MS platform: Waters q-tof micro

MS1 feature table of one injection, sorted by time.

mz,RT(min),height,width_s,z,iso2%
132.077,0.55,1.1e4,1,-,-
239.106,0.55,4.8e3,2,-,-
258.111,0.55,3.6e3,2,-,-
102.128,0.56,2.3e3,41,-,-
280.093,0.56,1.5e3,3,-,-
232.155,0.56,1.1e4,3,-,-
140.068,0.56,1.5e3,2,-,-
144.048,0.56,3.7e3,2,-,-
371.230,0.56,1.5e3,1,-,-
122.072,0.57,7.3e3,2,1,-
162.113,0.57,4.9e3,3,1,-
146.118,0.57,2.5e3,3,-,-
131.118,0.57,2.3e3,3,-,-
85.029,0.57,2.0e3,3,-,-
265.114,0.57,1.7e3,2,-,-
173.081,0.57,1.6e3,2,-,-
298.097,0.57,1.5e3,3,-,-
160.034,0.57,1.4e3,2,-,-
187.097,0.57,3.6e3,3,1,-
321.131,0.57,3.4e3,2,-,-
133.086,0.57,3.1e3,4,1,-
156.043,0.57,1.8e3,3,-,-
365.159,0.57,1.5e3,1,-,-
136.062,0.57,1.5e3,3,-,-
116.071,0.57,6.2e3,4,-,-
277.106,0.57,4.0e3,2,-,-
261.130,0.57,3.2e3,2,-,-
283.175,0.57,2.9e3,3,-,-
239.149,0.57,2.9e3,3,-,-
89.060,0.57,1.6e3,3,-,-
260.186,0.58,4.9e3,2,-,-
152.071,0.58,2.6e3,3,1,-
195.124,0.58,1.6e3,2,-,-
217.105,0.58,1.6e3,3,-,-
176.066,0.58,1.5e3,2,-,-
202.180,0.58,3.0e3,2,-,-
170.082,0.58,1.6e3,3,-,-
132.102,0.59,1.9e3,3,-,-
585.374,0.60,2.3e3,2,-,-
226.181,0.60,1.8e3,2,-,-
